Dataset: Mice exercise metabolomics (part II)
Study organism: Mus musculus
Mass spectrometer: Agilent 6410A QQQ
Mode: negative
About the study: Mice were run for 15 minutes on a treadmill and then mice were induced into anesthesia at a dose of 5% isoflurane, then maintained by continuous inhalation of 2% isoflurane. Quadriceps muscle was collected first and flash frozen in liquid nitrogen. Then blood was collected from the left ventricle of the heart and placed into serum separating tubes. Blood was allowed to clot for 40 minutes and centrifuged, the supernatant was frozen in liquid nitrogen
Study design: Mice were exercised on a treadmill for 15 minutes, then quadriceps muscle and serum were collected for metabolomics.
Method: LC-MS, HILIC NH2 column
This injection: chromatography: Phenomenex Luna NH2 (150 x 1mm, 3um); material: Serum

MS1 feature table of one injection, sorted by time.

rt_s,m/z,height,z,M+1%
721,142.020,9.3e2,-,-
722,341.026,8.9e2,-,-
723,743.460,1.4e3,-,-
723,166.019,1.2e3,-,-
723,173.108,1.2e3,-,-
723,131.083,9.5e2,-,-
724,170.834,1.1e3,-,-
724,172.836,9.2e2,-,-
725,487.284,1.0e3,-,-
727,325.020,2.2e3,-,-
727,248.044,1.6e3,-,-
727,316.063,1.1e3,-,-
727,194.912,9.2e2,-,-
728,695.470,2.0e3,1,47
729,152.030,3.6e3,-,-
731,672.466,1.1e3,-,-
734,208.073,9.2e2,-,-
735,232.997,1.0e3,-,-
736,308.098,2.4e3,-,-
737,308.101,2.3e3,-,-
737,176.049,1.4e3,-,-
739,647.466,3.7e3,-,-
739,233.927,1.2e3,-,-
740,250.982,1.3e3,-,-
741,331.104,1.3e3,-,-
741,124.009,1.1e3,-,-
742,648.468,1.5e3,-,-
742,645.451,1.1e3,1,50
743,227.201,8.6e2,-,-
744,711.469,1.9e3,1,38
745,326.063,3.0e3,1,37
746,806.987,9.1e2,-,-
747,274.054,2.7e3,-,-
747,339.036,2.2e3,1,21
747,331.108,1.6e3,-,-
747,276.050,1.2e3,-,-
747,132.869,1.0e3,-,-
748,210.932,3.1e3,-,-
748,487.282,1.4e3,-,-
748,253.014,9.1e2,-,-
749,337.077,1.6e3,-,-
749,288.071,1.0e3,-,-
750,325.021,3.0e3,-,-
750,337.081,1.8e3,-,-
751,285.103,1.4e3,-,-
751,330.081,1.2e3,-,-
751,193.056,1.1e3,-,-
752,641.427,2.3e3,-,-
752,347.092,9.1e2,-,-
753,288.911,2.7e3,-,-
754,194.907,1.2e3,-,-
755,642.430,8.9e2,-,-
755,263.060,8.6e2,-,-
756,248.045,2.1e3,-,-
756,327.018,1.5e3,-,-
757,234.924,1.8e3,-,-
757,330.083,1.1e3,-,-
757,326.026,9.3e2,-,-
757,288.069,8.9e2,-,-
758,324.095,4.2e3,-,-
758,174.956,1.3e3,-,-
759,199.806,2.3e3,-,-
760,261.058,2.6e3,-,-
760,171.140,1.1e3,-,-
760,195.041,1.1e3,-,-
761,287.913,1.2e3,-,-
761,287.054,8.6e2,-,-
762,172.833,1.4e3,-,-
762,627.410,1.1e3,-,-
763,172.958,4.3e3,-,-
763,233.925,1.3e3,-,-
763,341.032,1.1e3,-,-
763,136.937,1.1e3,-,-
763,635.357,8.5e2,-,-
764,210.934,4.4e3,-,-
764,209.936,1.1e3,-,-
766,255.825,1.1e3,-,-
767,331.107,1.2e3,-,-
767,257.821,9.5e2,-,-
768,170.835,1.4e3,-,-
768,176.045,1.1e3,-,-
768,209.935,1.1e3,-,-
768,143.108,1.1e3,-,-
768,250.045,1.0e3,-,-
769,339.033,1.9e3,-,-
770,388.134,1.2e3,-,-
770,194.910,1.2e3,-,-
770,164.837,8.9e2,-,-
771,285.099,1.4e3,-,-
771,193.053,1.2e3,-,-
772,137.037,3.3e3,-,-
772,329.094,9.4e2,-,-
772,159.846,8.9e2,-,-
773,258.923,1.2e3,-,-
773,316.065,1.2e3,-,-
773,161.843,9.5e2,-,-
773,255.821,8.9e2,-,-
774,250.982,1.5e3,-,-
774,176.048,1.2e3,-,-
774,288.071,1.0e3,-,-
776,357.105,3.8e3,-,-
776,162.840,2.6e3,-,-
776,154.948,2.4e3,-,-
776,256.238,1.1e3,-,-
776,389.122,8.7e2,-,-
777,168.838,9.8e2,-,-
778,199.806,2.5e3,-,-
778,345.090,2.0e3,-,-
778,170.837,1.2e3,-,-
779,194.907,1.3e3,-,-
780,327.020,1.4e3,-,-
782,982.992,1.4e3,-,-
782,172.833,1.1e3,-,-
782,193.056,1.1e3,-,-
782,501.269,8.7e2,-,-
783,132.872,9.9e2,-,-
783,195.041,9.0e2,-,-
784,160.843,2.9e3,-,-
784,276.050,1.3e3,-,-
785,195.812,3.9e3,-,-
785,134.896,3.0e3,-,-
785,225.099,2.6e3,-,-
785,967.003,2.2e3,1,37
785,208.071,1.0e3,-,-
786,503.273,1.1e3,1,38
788,285.101,1.0e3,-,-
788,255.824,9.3e2,-,-
789,136.893,1.2e3,-,-
790,288.069,1.0e3,-,-
790,164.835,1.0e3,-,-
790,329.091,8.5e2,-,-
791,189.991,4.0e3,-,-
791,115.005,3.8e3,-,-
791,287.050,2.6e3,-,-
791,88.042,2.3e3,-,-
791,211.971,1.1e3,-,-
791,288.065,1.0e3,-,-
792,154.013,4.2e3,-,-
792,169.987,2.5e3,-,-
792,303.025,1.7e3,-,-
792,114.021,1.6e3,-,-
792,71.016,1.1e3,-,-
792,205.964,8.8e2,-,-
793,176.049,1.1e3,-,-
794,195.811,3.3e3,-,-
795,136.938,9.2e2,-,-
796,124.013,1.3e3,-,-
796,339.032,1.3e3,-,-
797,317.040,9.7e2,-,-
800,241.960,3.5e3,-,-
800,375.018,1.5e3,-,-
800,316.080,1.3e3,-,-
801,353.037,3.3e3,-,-
801,102.058,3.2e3,-,-
801,221.977,2.2e3,-,-
801,390.993,1.9e3,-,-
801,337.064,1.3e3,-,-
802,369.011,2.6e3,-,-
802,243.958,1.5e3,-,-
803,257.934,2.4e3,-,-
803,259.932,1.1e3,-,-
804,523.077,1.5e3,-,-
804,285.104,1.2e3,-,-
804,487.102,1.2e3,-,-
805,283.266,2.2e3,-,-
805,136.894,1.0e3,-,-
807,288.914,1.4e3,-,-
807,503.279,9.6e2,-,-
808,157.124,1.8e3,-,-
808,256.239,9.5e2,-,-
808,433.295,9.4e2,-,-
809,172.960,4.0e3,-,-
809,347.093,8.7e2,-,-
810,141.020,1.5e3,-,-
810,263.052,9.9e2,-,-
811,274.053,2.8e3,-,-
811,562.036,1.2e3,-,-
811,327.020,1.1e3,-,-
811,124.011,9.9e2,-,-
811,193.056,9.0e2,-,-
812,578.017,2.5e3,1,24
812,576.028,1.9e3,-,-
812,470.259,1.5e3,-,-
812,698.078,1.0e3,-,-
812,257.823,9.0e2,-,-
813,982.015,3.4e3,-,-
813,736.036,2.8e3,1,36
813,345.092,2.1e3,1,18
813,160.063,1.9e3,-,-
813,576.034,1.9e3,-,-
813,720.061,1.8e3,1,27
813,529.293,8.6e2,-,-
814,982.997,2.1e3,-,-
814,176.045,1.4e3,-,-
814,705.991,8.6e2,-,-
816,487.286,2.2e3,-,-
816,132.943,1.2e3,-,-
816,513.300,9.4e2,-,-
817,136.899,1.0e3,-,-
817,156.998,8.6e2,-,-
